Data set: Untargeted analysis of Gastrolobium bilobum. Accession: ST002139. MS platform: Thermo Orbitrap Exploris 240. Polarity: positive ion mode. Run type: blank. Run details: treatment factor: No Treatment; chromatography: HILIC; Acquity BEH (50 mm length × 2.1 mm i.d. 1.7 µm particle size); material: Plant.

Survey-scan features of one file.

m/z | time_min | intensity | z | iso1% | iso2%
81.0447 | 0.73 | 1.4e7 | 1 | 5 | -
59.0603 | 0.74 | 4.2e7 | 1 | 0 | -
54.0339 | 0.74 | 2.5e7 | - | - | -
67.0416 | 0.74 | 3.7e6 | - | - | -
54.0338 | 0.74 | 2.9e7 | - | - | -
54.0339 | 0.75 | 2.6e7 | - | - | -
54.0338 | 0.76 | 2.9e7 | - | - | -
59.0603 | 0.76 | 4.3e7 | 1 | 2 | -
54.0338 | 0.76 | 3.3e7 | - | - | -
67.0416 | 0.76 | 4.1e6 | - | - | -
56.0495 | 0.76 | 2.5e6 | - | - | -
74.0964 | 0.77 | 2.6e6 | - | - | -
54.0338 | 0.77 | 2.9e7 | 1 | 4 | -
56.0495 | 0.77 | 2.4e6 | - | - | -
59.0603 | 0.78 | 4.4e7 | 1 | 2 | -
54.0338 | 0.78 | 2.8e7 | - | - | -
74.0964 | 0.78 | 2.8e6 | - | - | -
59.0603 | 0.78 | 4.3e7 | 1 | 0 | -
54.0338 | 0.79 | 2.6e7 | - | - | -
54.0338 | 0.79 | 2.9e7 | - | - | -
81.0447 | 0.80 | 1.4e7 | 1 | 4 | -
67.0416 | 0.80 | 3.7e6 | - | - | -
74.0964 | 0.80 | 2.9e6 | - | - | -
56.0495 | 0.80 | 2.4e6 | - | - | -
80.0369 | 0.81 | 2.3e6 | 1 | 5 | -
54.0338 | 0.81 | 2.8e7 | 1 | 3 | -
59.0603 | 0.81 | 4.2e7 | - | - | -
54.0339 | 0.82 | 2.7e7 | 1 | 3 | -
74.0964 | 0.82 | 3.0e6 | 1 | 5 | -
54.0338 | 0.83 | 2.8e7 | 1 | 3 | -
54.0339 | 0.84 | 2.6e7 | - | - | -
81.0447 | 0.84 | 1.4e7 | 1 | 5 | -
67.0416 | 0.84 | 3.9e6 | - | - | -
54.0338 | 0.85 | 2.6e7 | 1 | 5 | -
59.0603 | 0.85 | 4.1e7 | - | - | -
54.0338 | 0.86 | 2.9e7 | - | - | -
67.0416 | 0.86 | 3.7e6 | - | - | -
56.0495 | 0.86 | 2.4e6 | - | - | -
59.0603 | 0.86 | 4.4e7 | 1 | 0 | -
59.0603 | 0.87 | 4.2e7 | 1 | 0 | -
81.0447 | 0.87 | 1.3e7 | - | - | -
54.0339 | 0.87 | 2.6e7 | - | - | -
95.0604 | 0.87 | 2.5e6 | - | - | -
59.0604 | 0.87 | 3.9e7 | - | - | -
54.0338 | 0.88 | 2.9e7 | 1 | 4 | -
67.0417 | 0.88 | 3.9e6 | - | - | -
80.0369 | 0.88 | 2.3e6 | - | - | -
59.0603 | 0.88 | 4.2e7 | - | - | -
56.0495 | 0.88 | 2.5e6 | - | - | -
81.0448 | 0.89 | 1.1e7 | 1 | 6 | -
67.0417 | 0.89 | 3.1e6 | - | - | -
54.0338 | 0.89 | 2.9e7 | - | - | -
81.0447 | 0.89 | 1.4e7 | 1 | 5 | -
54.0338 | 0.90 | 2.9e7 | - | - | -
59.0603 | 0.90 | 4.3e7 | - | - | -
80.0369 | 0.91 | 2.2e6 | - | - | -
54.0338 | 0.91 | 2.9e7 | 1 | 4 | -
59.0603 | 0.91 | 4.1e7 | - | - | -
81.0447 | 0.92 | 1.2e7 | - | - | -
74.0965 | 0.92 | 2.4e6 | - | - | -
59.0604 | 0.92 | 4.0e7 | - | - | -
67.0417 | 0.92 | 3.3e6 | - | - | -
59.0603 | 0.93 | 4.3e7 | - | - | -
54.0338 | 0.93 | 2.8e7 | - | - | -
67.0416 | 0.93 | 3.8e6 | 1 | 6 | -
74.0964 | 0.93 | 2.6e6 | - | - | -
54.0339 | 0.94 | 2.3e7 | - | - | -
74.0965 | 0.94 | 2.6e6 | - | - | -
54.0338 | 0.95 | 2.8e7 | 1 | 4 | -
56.0495 | 0.95 | 2.4e6 | - | - | -
59.0604 | 0.95 | 4.2e7 | 1 | 2 | -
81.0447 | 0.96 | 1.4e7 | - | - | -
59.0603 | 0.96 | 4.1e7 | 1 | 2 | -
54.0338 | 0.96 | 2.9e7 | 1 | 4 | -
56.0495 | 0.96 | 2.4e6 | - | - | -
54.0339 | 0.97 | 2.5e7 | 1 | 5 | -
59.0603 | 0.97 | 4.2e7 | - | - | -
59.0604 | 1.00 | 4.1e7 | - | - | -
54.0338 | 1.00 | 2.8e7 | - | - | -
81.0447 | 1.00 | 1.4e7 | - | - | -
81.0447 | 1.01 | 1.3e7 | - | - | -
59.0603 | 1.01 | 4.4e7 | - | - | -
59.0604 | 1.03 | 4.4e7 | - | - | -
54.0339 | 1.03 | 2.8e7 | 1 | 4 | -
83.0603 | 1.03 | 2.5e6 | - | - | -
81.0447 | 1.03 | 1.4e7 | - | - | -
56.0495 | 1.03 | 2.4e6 | - | - | -
54.0338 | 1.03 | 2.8e7 | 1 | 4 | -
67.0416 | 1.04 | 3.6e6 | - | - | -
54.0338 | 1.04 | 2.9e7 | - | - | -
59.0603 | 1.06 | 4.8e7 | 1 | 2 | -
54.0339 | 1.07 | 2.8e7 | - | - | -
74.0965 | 1.07 | 2.8e6 | - | - | -
56.0495 | 1.07 | 2.3e6 | - | - | -
54.0338 | 1.07 | 2.5e7 | - | - | -
59.0603 | 1.08 | 5.0e7 | 1 | 0 | -
54.0338 | 1.08 | 2.8e7 | - | - | -
81.0447 | 1.08 | 1.3e7 | 1 | 5 | -
230.1400 | 1.08 | 4.7e6 | - | - | -
54.0339 | 1.09 | 2.4e7 | 1 | 5 | -
54.0338 | 1.09 | 2.8e7 | 1 | 4 | -
67.0417 | 1.09 | 3.7e6 | - | - | -
56.0495 | 1.09 | 2.3e6 | - | - | -
81.0448 | 1.10 | 1.0e7 | - | - | -
74.0965 | 1.10 | 3.1e6 | - | - | -
95.0604 | 1.10 | 2.3e6 | - | - | -
56.0495 | 1.11 | 2.3e6 | - | - | -
54.0338 | 1.11 | 2.7e7 | 1 | 4 | -
59.0603 | 1.11 | 5.4e7 | - | - | -
81.0447 | 1.13 | 1.2e7 | - | - | -
59.0603 | 1.13 | 5.5e7 | - | - | -
59.0603 | 1.13 | 5.8e7 | - | - | -
54.0338 | 1.13 | 2.7e7 | 1 | 4 | -
81.0447 | 1.13 | 1.3e7 | - | - | -
67.0416 | 1.13 | 3.6e6 | - | - | -
59.0604 | 1.14 | 5.5e7 | - | - | -
74.0965 | 1.14 | 3.7e6 | - | - | -
54.0338 | 1.14 | 2.7e7 | 1 | 4 | -
81.0447 | 1.14 | 1.3e7 | 1 | 4 | -
67.0416 | 1.14 | 3.6e6 | - | - | -
56.0495 | 1.14 | 2.2e6 | 1 | 4 | -
74.0964 | 1.15 | 4.2e6 | - | - | -
54.0339 | 1.16 | 2.7e7 | - | - | -
54.0338 | 1.17 | 2.5e7 | 1 | 4 | -
59.0603 | 1.18 | 6.5e7 | 1 | 0 | -
74.0965 | 1.18 | 4.8e6 | - | - | -
54.0339 | 1.18 | 2.3e7 | - | - | -
54.0338 | 1.19 | 2.5e7 | - | - | -
67.0416 | 1.20 | 3.4e6 | - | - | -
59.0603 | 1.20 | 6.4e7 | 1 | 2 | -
74.0964 | 1.21 | 6.1e6 | - | - | -
54.0338 | 1.21 | 2.6e7 | 1 | 3 | -
81.0447 | 1.21 | 1.2e7 | - | - | -
56.0495 | 1.21 | 2.3e6 | - | - | -
54.0338 | 1.23 | 2.6e7 | - | - | -
74.0964 | 1.23 | 7.0e6 | - | - | -
59.0603 | 1.23 | 6.7e7 | - | - | -
56.0495 | 1.24 | 2.3e6 | - | - | -
59.0603 | 1.24 | 7.1e7 | - | - | -
54.0339 | 1.25 | 2.1e7 | - | - | -
59.0603 | 1.26 | 7.2e7 | - | - | -
54.0338 | 1.26 | 2.5e7 | - | - | -
59.0603 | 1.27 | 7.4e7 | 1 | 2 | -
74.0964 | 1.28 | 1.7e7 | 1 | 4 | -
59.0603 | 1.28 | 7.7e7 | 1 | 2 | -
54.0338 | 1.28 | 2.5e7 | 1 | 0 | -
54.0339 | 1.29 | 2.4e7 | 1 | 5 | -
74.0964 | 1.29 | 2.0e7 | - | - | -
59.0603 | 1.30 | 7.7e7 | - | - | -
67.0417 | 1.30 | 2.7e6 | - | - | -
54.0339 | 1.30 | 2.2e7 | - | - | -
207.1240 | 1.31 | 3.1e6 | - | - | -
59.0604 | 1.31 | 6.7e7 | 1 | 2 | -
54.0338 | 1.31 | 2.5e7 | - | - | -
81.0448 | 1.32 | 9.0e6 | - | - | -
74.0964 | 1.33 | 3.1e7 | - | - | -
54.0338 | 1.33 | 2.1e7 | - | - | -
155.0539 | 1.33 | 2.3e6 | 1 | 3 | -
54.0338 | 1.33 | 2.4e7 | - | - | -
59.0603 | 1.34 | 8.0e7 | 1 | 2 | -
59.0603 | 1.34 | 8.4e7 | 1 | 2 | -
83.0603 | 1.34 | 2.3e6 | - | - | -
54.0339 | 1.35 | 2.1e7 | - | - | -
54.0338 | 1.36 | 2.6e7 | - | - | -
81.0447 | 1.36 | 1.2e7 | - | - | -
56.0495 | 1.36 | 2.3e6 | - | - | -
74.0964 | 1.36 | 4.8e7 | - | - | -
59.0604 | 1.37 | 8.2e7 | - | - | -
59.0603 | 1.38 | 8.3e7 | 1 | 0 | -
74.0964 | 1.38 | 5.4e7 | - | - | -
59.0603 | 1.38 | 9.0e7 | - | - | -
59.0604 | 1.39 | 9.1e7 | - | - | -
74.0964 | 1.39 | 5.7e7 | - | - | -
54.0338 | 1.39 | 2.4e7 | - | - | -
59.0603 | 1.40 | 8.5e7 | - | - | -
74.0964 | 1.40 | 6.2e7 | - | - | -
60.0638 | 1.40 | 2.3e6 | - | - | -
253.1088 | 1.41 | 5.8e6 | 2 | 24 | -
254.1072 | 1.41 | 3.7e6 | - | - | -
54.0338 | 1.41 | 2.3e7 | - | - | -
59.0604 | 1.41 | 8.7e7 | 1 | 0 | -
54.0338 | 1.42 | 2.4e7 | - | - | -
59.0603 | 1.42 | 1.0e8 | - | - | -
74.0964 | 1.42 | 6.9e7 | - | - | -
70.0651 | 1.43 | 3.5e6 | - | - | -
59.0603 | 1.44 | 9.7e7 | 1 | 2 | -
70.0651 | 1.44 | 3.9e6 | - | - | -
54.0338 | 1.45 | 2.3e7 | - | - | -
265.1771 | 1.45 | 7.9e6 | - | - | -
67.0417 | 1.45 | 3.2e6 | - | - | -
60.0638 | 1.45 | 2.3e6 | - | - | -
74.0964 | 1.46 | 7.7e7 | - | - | -
70.0651 | 1.46 | 4.2e6 | - | - | -
59.0603 | 1.46 | 9.9e7 | - | - | -
74.0964 | 1.47 | 8.2e7 | 1 | 0 | -
67.0417 | 1.47 | 2.9e6 | - | - | -
59.0603 | 1.48 | 1.0e8 | - | - | -
54.0338 | 1.48 | 2.0e7 | - | - | -
74.0964 | 1.49 | 8.4e7 | - | - | -
59.0604 | 1.49 | 1.1e8 | 1 | 0 | -
